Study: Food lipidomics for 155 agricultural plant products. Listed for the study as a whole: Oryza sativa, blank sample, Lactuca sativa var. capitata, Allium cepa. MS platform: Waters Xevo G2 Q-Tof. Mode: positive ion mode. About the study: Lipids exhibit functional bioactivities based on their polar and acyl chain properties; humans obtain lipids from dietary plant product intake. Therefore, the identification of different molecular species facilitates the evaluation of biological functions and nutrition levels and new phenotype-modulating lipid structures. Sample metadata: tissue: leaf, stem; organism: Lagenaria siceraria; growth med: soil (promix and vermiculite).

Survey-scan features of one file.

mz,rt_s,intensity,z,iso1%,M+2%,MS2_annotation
969.556,207,5.6e3,-,-,-,
338.283,207,1.9e3,-,-,-,
551.422,208,5.0e5,1,42,10,
568.424,208,7.7e4,-,-,-,
569.431,208,6.2e4,1,33,-,
533.412,208,9.0e3,1,43,-,
175.149,208,4.2e3,-,-,-,
307.240,208,2.8e3,-,-,-,
460.364,208,2.6e3,-,-,-,
135.118,208,2.0e3,-,-,-,
333.257,208,1.9e3,-,-,-,
724.487,210,2.3e4,1,36,11,C40H71NO8P+
836.542,210,1.3e4,-,-,-,
740.520,210,8.0e3,1,45,-,
627.467,210,7.1e3,-,-,-,
806.539,210,5.2e3,-,-,-,
786.533,210,3.7e3,-,-,-,
766.525,210,3.5e3,-,-,-,
549.406,210,2.8e3,-,-,-,
628.485,210,2.3e3,-,-,-,
597.481,210,1.8e3,-,-,-,
954.611,212,1.8e6,1,53,16,
613.479,212,5.4e4,-,-,-,
775.534,212,1.8e4,1,43,-,
752.519,212,4.4e3,1,44,-,
757.524,212,3.7e3,-,-,-,
812.579,212,2.6e3,-,-,-,
571.470,214,5.5e4,-,-,-,
744.487,214,2.4e4,-,-,-,
833.514,214,2.0e4,-,-,-,
851.546,214,1.4e4,-,-,-,
959.572,214,2.8e3,-,-,-,
1504.989,214,1.8e3,-,-,-,
778.535,216,9.3e5,1,47,-,PC 36:6; C44H76NO8P [M+H]+
859.535,216,2.7e3,-,-,-,
762.524,218,1.8e5,1,48,12,PG 34:3; C40H73O10P [M+NH4]+
573.485,218,9.7e4,1,40,-,
736.488,218,8.2e4,-,-,-,PE 36:6; C41H70NO8P [M+H]+
745.498,218,7.8e4,1,44,-,C40H73O10P [M+H]+
1523.026,218,3.0e4,1,100,-,
1507.018,218,9.0e3,-,-,-,
748.502,218,1.9e3,-,-,-,
726.504,220,4.1e4,-,-,-,
728.518,220,2.0e4,1,40,-,
790.545,220,6.7e3,1,52,-,
597.488,220,5.6e3,-,-,-,
710.480,220,2.4e3,-,-,-,
758.493,220,2.3e3,-,-,-,
956.628,222,2.0e5,1,58,21,
551.422,222,1.0e5,1,41,-,
766.541,222,3.7e4,-,-,-,
754.536,222,3.2e4,1,46,-,
568.426,222,2.5e4,1,58,-,
808.563,222,4.3e3,-,-,-,
429.371,225,2.4e4,-,-,-,
792.559,227,3.2e6,1,53,15,
613.480,227,3.3e5,1,42,10,
775.533,227,3.6e4,-,-,-,
335.256,227,2.9e4,-,-,-,
595.471,227,2.0e4,-,-,-,
1490.074,227,1.7e4,-,-,-,
758.527,227,6.5e3,-,-,-,
333.243,227,4.9e3,-,-,-,
780.550,229,5.5e5,1,47,14,C44H78NO8P [M+H]+
833.587,229,1.6e4,-,-,-,
1539.068,229,1.4e4,-,-,-,
1477.034,229,9.5e3,1,89,-,
1527.062,229,5.1e3,-,-,-,
1461.033,229,1.6e3,-,-,-,
738.516,231,1.2e5,-,-,-,PG 32:1; C38H73O10P [M+NH4]+
702.504,231,3.1e4,1,40,-,
784.556,231,1.7e4,1,48,-,
730.533,231,1.5e4,1,42,-,
1466.027,231,1.5e4,1,53,30,
1460.006,231,6.3e3,-,-,-,
878.576,231,5.5e3,-,-,-,
743.539,231,4.6e3,-,-,-,
932.627,233,5.1e5,1,52,18,
768.558,233,1.4e5,1,48,-,
549.485,233,6.8e4,-,-,-,
721.499,233,3.8e4,-,-,-,
429.371,233,1.9e4,1,36,-,
699.557,233,1.7e4,-,-,-,
806.565,233,8.3e3,1,37,-,
1501.042,233,7.5e3,1,89,-,
599.503,233,3.1e3,-,-,-,
764.540,236,7.8e4,1,42,-,PG 34:2; C40H75O10P [M+NH4]+
575.501,236,6.0e4,1,38,9,
958.644,236,4.7e4,-,-,-,
747.515,236,3.9e4,-,-,-,
1503.061,236,2.5e4,1,90,62,
1441.028,236,5.9e3,-,-,-,
1528.068,236,2.6e3,1,109,40,
790.553,236,1.8e3,-,-,-,
756.551,238,1.5e6,1,44,11,PC 34:3; C42H78NO8P [M+H]+
723.514,238,6.6e4,1,43,-,
1480.067,238,3.5e4,1,47,-,
1538.115,238,1.7e4,1,104,-,
553.506,238,1.2e4,-,-,-,
1439.025,238,8.4e3,-,-,-,
